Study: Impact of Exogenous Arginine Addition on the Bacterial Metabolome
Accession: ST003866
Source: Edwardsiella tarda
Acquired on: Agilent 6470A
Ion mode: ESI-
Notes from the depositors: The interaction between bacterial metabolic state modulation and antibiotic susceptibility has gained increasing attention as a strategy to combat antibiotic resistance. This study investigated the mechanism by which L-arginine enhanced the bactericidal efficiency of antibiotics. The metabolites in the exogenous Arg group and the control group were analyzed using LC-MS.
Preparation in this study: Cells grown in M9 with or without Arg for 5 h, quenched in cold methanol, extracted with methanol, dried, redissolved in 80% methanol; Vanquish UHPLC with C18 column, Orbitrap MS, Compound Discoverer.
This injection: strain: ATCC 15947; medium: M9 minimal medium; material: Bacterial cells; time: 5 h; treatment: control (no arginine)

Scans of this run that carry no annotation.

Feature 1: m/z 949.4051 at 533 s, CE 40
<pre>
	(78.958,495)
	(167.010,258)
	(227.175,315)
	(227.201,10000)
	(228.204,298)
	(395.219,3367)
	(463.206,2412)
	(813.440,677)
</pre>

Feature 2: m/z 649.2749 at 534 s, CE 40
<pre>
	(63.056,415)
	(78.958,10000)
	(96.968,620)
	(152.994,7070)
	(171.005,3840)
	(267.234,1168)
	(271.003,475)
	(286.889,432)
	(421.237,1317)
	(500.211,444)
	(649.273,2898)
</pre>

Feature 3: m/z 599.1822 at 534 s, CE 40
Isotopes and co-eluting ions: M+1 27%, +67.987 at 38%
<pre>
	(78.958,549)
	(110.984,275)
	(112.984,1644)
	(152.995,398)
	(167.011,344)
	(185.022,299)
	(219.060,253)
	(219.080,245)
	(227.201,10000)
	(228.205,309)
	(253.217,764)
	(267.234,246)
	(395.220,3867)
	(463.207,3042)
</pre>

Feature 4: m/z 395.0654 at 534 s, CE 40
<pre>
	(78.958,211)
	(185.021,265)
	(227.201,10000)
	(228.205,363)
</pre>

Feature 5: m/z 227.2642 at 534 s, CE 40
<pre>
	(218.001,3287)
	(218.026,10000)
</pre>

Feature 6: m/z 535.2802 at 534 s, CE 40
<pre>
	(78.958,5176)
	(96.969,781)
	(116.927,5737)
	(152.995,10000)
	(153.888,457)
	(215.005,537)
	(227.201,7402)
	(228.204,689)
	(253.218,1129)
	(267.233,4448)
	(307.072,640)
	(320.750,542)
	(381.206,1050)
	(535.277,4009)
</pre>

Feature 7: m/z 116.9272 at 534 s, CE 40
<pre>
	(99.925,1705)
	(100.925,352)
	(116.928,10000)
</pre>

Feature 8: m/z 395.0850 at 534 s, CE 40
<pre>
	(78.958,206)
	(110.984,215)
	(185.021,235)
	(227.201,10000)
	(228.205,387)
</pre>

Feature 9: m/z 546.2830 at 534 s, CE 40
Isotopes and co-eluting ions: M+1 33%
<pre>
	(78.958,2700)
	(96.969,298)
	(152.995,4817)
	(253.186,383)
	(253.217,10000)
	(254.221,224)
	(267.232,267)
	(292.059,2051)
	(479.176,255)
	(546.283,4543)
</pre>

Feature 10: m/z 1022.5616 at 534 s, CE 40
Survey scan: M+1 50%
<pre>
	(78.958,1592)
	(122.000,532)
	(152.995,2001)
	(196.037,757)
	(219.894,992)
	(219.920,502)
	(267.233,10000)
	(268.059,643)
	(268.236,648)
	(410.866,294)
	(464.278,936)
	(626.332,6851)
	(626.444,433)
	(627.339,626)
</pre>

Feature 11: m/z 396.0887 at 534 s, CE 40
<pre>
	(78.958,338)
	(110.984,321)
	(185.022,239)
	(227.201,4736)
	(228.205,10000)
</pre>

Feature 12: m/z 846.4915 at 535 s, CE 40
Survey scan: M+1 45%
<pre>
	(78.958,2854)
	(140.010,491)
	(152.995,1754)
	(188.036,408)
	(196.038,757)
	(217.946,4592)
	(227.201,5435)
	(241.217,637)
	(253.217,10000)
	(373.698,450)
	(395.221,3098)
	(438.265,494)
	(450.262,8052)
	(451.268,485)
</pre>

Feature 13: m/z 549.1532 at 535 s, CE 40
<pre>
	(78.958,2075)
	(100.932,1062)
	(115.919,5459)
	(130.943,4412)
	(152.995,2822)
	(217.897,311)
	(217.937,1348)
	(217.974,637)
	(227.200,315)
	(250.941,435)
	(253.217,10000)
	(267.233,538)
	(289.854,401)
	(481.256,8584)
</pre>

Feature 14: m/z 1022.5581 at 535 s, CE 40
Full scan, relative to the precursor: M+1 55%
<pre>
	(78.958,2061)
	(122.000,928)
	(152.995,2722)
	(196.038,994)
	(216.027,381)
	(267.233,10000)
	(268.236,477)
	(280.119,335)
	(351.346,381)
	(355.715,365)
	(464.279,1068)
	(626.331,9048)
	(627.337,988)
</pre>

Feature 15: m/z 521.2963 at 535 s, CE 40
<pre>
	(78.958,2585)
	(96.969,583)
	(112.984,10000)
	(152.995,3132)
	(180.973,1126)
	(218.087,1361)
	(224.820,415)
	(227.201,3057)
	(228.205,1963)
	(248.960,3289)
	(253.218,690)
	(267.233,7935)
	(316.948,1426)
	(453.179,779)
</pre>

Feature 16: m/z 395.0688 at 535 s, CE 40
<pre>
	(78.958,342)
	(110.984,257)
	(167.010,242)
	(185.021,249)
	(227.201,10000)
	(228.205,510)
</pre>

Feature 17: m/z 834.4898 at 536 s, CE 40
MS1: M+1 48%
<pre>
	(72.950,409)
	(78.958,1670)
	(196.037,1445)
	(221.792,635)
	(221.812,760)
	(227.201,5884)
	(228.205,525)
	(241.217,10000)
	(242.219,402)
	(395.220,3225)
	(438.263,9077)
	(567.110,425)
	(657.101,437)
	(694.803,401)
</pre>

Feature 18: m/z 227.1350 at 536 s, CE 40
<pre>
	(218.011,10000)
</pre>

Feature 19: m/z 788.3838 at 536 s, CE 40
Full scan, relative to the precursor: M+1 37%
<pre>
	(71.061,703)
	(78.958,6885)
	(152.995,9292)
	(224.821,959)
	(267.233,10000)
	(421.237,887)
	(458.031,820)
	(464.281,2532)
	(532.348,792)
	(608.320,956)
	(610.127,810)
	(788.390,3005)
</pre>

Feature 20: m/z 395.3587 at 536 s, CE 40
<pre>
	(78.958,479)
	(110.984,362)
	(167.010,381)
	(185.021,242)
	(227.201,10000)
	(228.205,696)
</pre>

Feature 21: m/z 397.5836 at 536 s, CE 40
<pre>
	(78.958,986)
	(110.984,552)
	(167.011,447)
	(169.015,316)
	(185.021,232)
	(227.201,7246)
	(228.204,5361)
	(229.207,10000)
	(230.209,351)
</pre>

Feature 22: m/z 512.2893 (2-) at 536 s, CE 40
<pre>
	(78.958,1952)
	(152.995,3884)
	(167.046,351)
	(208.618,274)
	(210.029,303)
	(218.263,2656)
	(253.217,670)
	(266.747,313)
	(267.233,10000)
	(268.237,763)
	(485.070,279)
	(512.289,3953)
	(603.344,423)
	(757.352,739)
</pre>

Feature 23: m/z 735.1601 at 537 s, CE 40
<pre>
	(78.958,1521)
	(112.984,5742)
	(152.996,1392)
	(167.012,1125)
	(227.201,10000)
	(391.742,1050)
	(395.220,2211)
	(463.211,3728)
	(473.661,1161)
	(735.149,1160)
</pre>

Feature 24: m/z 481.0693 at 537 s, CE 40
<pre>
	(78.958,1279)
	(152.995,2427)
	(227.032,406)
	(253.217,10000)
</pre>

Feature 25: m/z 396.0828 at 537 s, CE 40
<pre>
	(78.958,862)
	(110.984,612)
	(167.011,643)
	(185.021,332)
	(227.201,7021)
	(228.205,10000)
	(229.207,206)
</pre>

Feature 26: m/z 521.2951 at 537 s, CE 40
<pre>
	(78.958,3293)
	(112.984,10000)
	(152.995,2949)
	(180.972,957)
	(193.022,334)
	(227.201,3386)
	(228.205,1923)
	(248.960,3440)
	(253.217,756)
	(267.233,9380)
	(292.060,475)
	(316.947,1420)
	(453.184,919)
	(464.281,818)
</pre>

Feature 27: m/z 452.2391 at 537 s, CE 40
<pre>
	(78.958,4226)
	(110.985,710)
	(112.984,4868)
	(152.995,2018)
	(180.973,884)
	(196.037,569)
	(227.201,10000)
	(241.218,1809)
	(248.960,1964)
	(253.217,4895)
	(254.220,4656)
	(255.224,7056)
	(284.231,708)
	(395.224,510)
</pre>

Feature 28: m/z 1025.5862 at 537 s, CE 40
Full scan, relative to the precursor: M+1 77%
<pre>
	(78.958,7559)
	(96.968,621)
	(140.011,213)
	(152.995,10000)
	(224.835,259)
	(253.216,258)
	(267.233,4966)
	(268.236,273)
	(340.351,200)
	(421.234,274)
	(560.301,2461)
	(1025.589,2627)
</pre>

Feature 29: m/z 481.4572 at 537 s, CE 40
<pre>
	(78.958,1200)
	(152.995,2747)
	(227.032,379)
	(253.217,10000)
	(254.221,533)
</pre>

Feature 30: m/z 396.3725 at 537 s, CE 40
<pre>
	(78.958,937)
	(110.984,712)
	(167.010,721)
	(185.021,231)
	(227.201,3213)
	(228.205,10000)
	(229.207,421)
</pre>

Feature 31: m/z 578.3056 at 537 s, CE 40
<pre>
	(78.958,4568)
	(96.968,605)
	(152.995,10000)
	(153.999,839)
	(217.807,695)
	(253.186,310)
	(253.217,8784)
	(254.220,344)
	(267.233,4612)
	(268.236,5659)
	(292.059,928)
	(381.204,270)
	(407.219,267)
	(561.306,284)
</pre>

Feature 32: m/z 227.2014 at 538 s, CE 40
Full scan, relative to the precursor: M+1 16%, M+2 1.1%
<pre>
	(217.946,334)
	(227.201,10000)
</pre>

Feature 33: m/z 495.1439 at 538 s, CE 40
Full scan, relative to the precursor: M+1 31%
<pre>
	(78.958,7388)
	(99.925,1671)
	(110.984,1333)
	(115.919,1886)
	(116.927,1465)
	(152.994,1296)
	(178.883,2705)
	(179.891,3293)
	(193.907,3943)
	(194.915,1777)
	(196.894,3086)
	(218.117,1783)
	(267.232,1570)
	(495.145,10000)
</pre>

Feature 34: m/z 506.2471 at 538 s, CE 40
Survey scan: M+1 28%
<pre>
	(78.958,3247)
	(140.011,375)
	(152.995,2139)
	(196.037,1133)
	(217.919,1472)
	(217.946,1548)
	(227.201,339)
	(241.217,10000)
	(253.217,2089)
	(254.221,881)
	(267.233,7651)
	(267.265,411)
	(268.236,953)
	(438.262,6870)
</pre>

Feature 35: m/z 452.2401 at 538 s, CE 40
<pre>
	(78.958,4390)
	(110.984,1010)
	(112.984,5039)
	(152.995,2098)
	(180.972,1147)
	(219.054,831)
	(219.075,1118)
	(227.201,10000)
	(241.216,2661)
	(248.961,1995)
	(253.217,4299)
	(254.220,4373)
	(255.225,7266)
	(395.220,1436)
</pre>

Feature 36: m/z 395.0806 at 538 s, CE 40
<pre>
	(78.958,780)
	(110.984,638)
	(167.010,804)
	(185.021,237)
	(227.201,10000)
</pre>

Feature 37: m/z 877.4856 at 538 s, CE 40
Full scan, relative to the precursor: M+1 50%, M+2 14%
<pre>
	(78.958,1387)
	(96.968,201)
	(152.995,2898)
	(227.033,273)
	(253.217,9170)
	(254.220,296)
	(481.257,10000)
	(481.338,213)
	(482.262,282)
</pre>

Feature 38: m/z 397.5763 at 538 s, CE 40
<pre>
	(78.958,1564)
	(80.962,375)
	(110.984,889)
	(112.988,334)
	(167.010,811)
	(168.014,391)
	(169.015,712)
	(219.079,254)
	(227.201,7358)
	(228.205,5532)
	(229.207,10000)
	(230.209,382)
</pre>

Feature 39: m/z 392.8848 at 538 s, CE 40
<pre>
	(78.958,787)
	(110.984,720)
	(167.011,692)
	(174.196,265)
	(193.978,224)
	(202.788,230)
	(204.043,216)
	(225.185,10000)
	(325.184,527)
</pre>

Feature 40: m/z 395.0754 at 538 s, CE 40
<pre>
	(78.958,718)
	(110.984,615)
	(167.010,902)
	(185.021,206)
	(227.201,10000)
</pre>

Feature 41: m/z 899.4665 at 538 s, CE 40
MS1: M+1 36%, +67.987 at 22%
<pre>
	(78.958,1575)
	(152.995,2437)
	(227.201,1001)
	(253.186,229)
	(253.217,8672)
	(254.221,234)
	(395.221,408)
	(481.256,10000)
	(482.264,459)
	(899.476,250)
</pre>

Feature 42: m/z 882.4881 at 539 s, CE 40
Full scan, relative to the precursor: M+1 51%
<pre>
	(78.958,1365)
	(110.984,547)
	(140.010,204)
	(167.010,705)
	(214.047,246)
	(227.201,5879)
	(228.205,800)
	(267.233,10000)
	(268.236,322)
	(395.220,2573)
	(396.223,480)
	(464.277,4971)
	(882.494,795)
</pre>

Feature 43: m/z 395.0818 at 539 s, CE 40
<pre>
	(78.958,735)
	(110.984,586)
	(167.010,900)
	(185.021,230)
	(227.201,10000)
	(228.204,285)
</pre>

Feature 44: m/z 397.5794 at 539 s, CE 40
<pre>
	(78.958,1616)
	(80.962,380)
	(110.984,1046)
	(112.988,390)
	(167.010,872)
	(168.014,402)
	(169.015,606)
	(219.094,285)
	(227.201,7344)
	(228.205,5229)
	(229.207,10000)
	(230.209,425)
</pre>

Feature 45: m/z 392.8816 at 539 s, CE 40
<pre>
	(55.073,278)
	(78.958,911)
	(110.984,1085)
	(167.011,758)
	(224.117,233)
	(225.185,10000)
	(228.990,246)
	(325.183,587)
	(352.980,293)
</pre>

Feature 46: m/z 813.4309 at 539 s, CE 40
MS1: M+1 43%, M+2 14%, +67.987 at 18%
<pre>
	(78.958,1154)
	(110.984,844)
	(167.010,1004)
	(185.021,240)
	(227.201,10000)
	(228.205,311)
	(395.220,6353)
	(396.225,249)
	(813.430,585)
</pre>

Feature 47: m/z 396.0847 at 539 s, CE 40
<pre>
	(78.958,1827)
	(110.984,1365)
	(167.010,1313)
	(168.014,238)
	(185.021,261)
	(227.201,7329)
	(228.205,10000)
	(229.207,226)
</pre>

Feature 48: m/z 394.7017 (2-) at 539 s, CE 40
<pre>
	(78.958,636)
	(110.984,609)
	(167.010,911)
	(185.021,211)
	(227.201,10000)
</pre>

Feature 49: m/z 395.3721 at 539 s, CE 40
<pre>
	(78.958,891)
	(110.984,684)
	(167.010,948)
	(185.021,223)
	(227.202,10000)
	(228.204,647)
</pre>

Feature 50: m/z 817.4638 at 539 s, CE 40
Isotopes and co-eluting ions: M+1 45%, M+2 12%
<pre>
	(78.958,1068)
	(110.984,600)
	(167.010,665)
	(185.021,388)
	(227.201,6421)
	(253.217,10000)
	(254.221,242)
	(395.220,4136)
	(421.236,4690)
</pre>

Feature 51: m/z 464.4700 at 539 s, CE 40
<pre>
	(78.958,357)
	(214.047,225)
	(267.233,10000)
	(268.236,750)
</pre>

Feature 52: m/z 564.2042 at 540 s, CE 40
<pre>
	(78.958,7344)
	(96.968,559)
	(99.925,444)
	(141.959,581)
	(152.995,10000)
	(178.884,556)
	(179.891,956)
	(196.037,471)
	(196.894,1049)
	(253.217,5171)
	(267.233,1469)
	(407.218,470)
	(450.262,2034)
	(564.204,2983)
</pre>

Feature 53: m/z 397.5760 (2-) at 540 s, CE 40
<pre>
	(78.958,1284)
	(80.962,325)
	(110.984,970)
	(112.988,376)
	(167.010,987)
	(168.014,398)
	(169.015,682)
	(217.727,361)
	(227.201,7388)
	(228.205,5234)
	(229.207,10000)
	(230.209,348)
</pre>

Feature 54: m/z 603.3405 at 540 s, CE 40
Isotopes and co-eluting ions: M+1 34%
<pre>
	(67.038,293)
	(78.958,5117)
	(96.968,637)
	(116.928,664)
	(152.995,10000)
	(253.220,454)
	(267.233,7729)
	(268.237,484)
	(290.221,295)
	(335.100,350)
	(492.731,274)
	(603.344,7329)
</pre>

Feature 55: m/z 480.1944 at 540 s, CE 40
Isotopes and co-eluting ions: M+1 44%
<pre>
	(78.958,1327)
	(152.995,2722)
	(227.032,332)
	(227.201,246)
	(253.218,10000)
</pre>

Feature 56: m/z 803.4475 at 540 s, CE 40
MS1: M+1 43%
<pre>
	(78.958,5439)
	(96.969,468)
	(112.984,245)
	(150.979,240)
	(152.995,10000)
	(171.006,290)
	(227.201,1958)
	(253.217,254)
	(395.219,1011)
	(407.220,6108)
	(407.280,268)
	(408.225,267)
</pre>

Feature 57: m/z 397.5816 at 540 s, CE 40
<pre>
	(78.958,1553)
	(80.962,350)
	(110.984,1089)
	(112.988,336)
	(167.010,1034)
	(168.014,429)
	(169.015,698)
	(219.085,322)
	(227.201,7295)
	(228.205,5229)
	(229.207,10000)
	(230.210,475)
</pre>

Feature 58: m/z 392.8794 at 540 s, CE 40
<pre>
	(78.958,1246)
	(110.984,1367)
	(119.963,248)
	(132.887,265)
	(167.011,499)
	(192.916,274)
	(217.889,3079)
	(225.185,10000)
	(226.190,315)
	(265.922,265)
	(325.184,441)
</pre>

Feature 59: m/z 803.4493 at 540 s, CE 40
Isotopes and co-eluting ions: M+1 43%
<pre>
	(78.958,5625)
	(96.968,459)
	(112.984,208)
	(152.995,10000)
	(171.005,316)
	(227.201,1737)
	(253.217,249)
	(395.221,1255)
	(407.220,5952)
	(695.146,213)
</pre>

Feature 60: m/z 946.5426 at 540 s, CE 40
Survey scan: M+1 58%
<pre>
	(78.958,1621)
	(152.994,2937)
	(171.005,254)
	(224.818,243)
	(227.032,217)
	(253.186,306)
	(253.217,9521)
	(254.221,434)
	(481.176,482)
	(481.256,10000)
	(482.259,461)
	(753.684,208)
	(819.961,231)
	(928.807,215)
</pre>
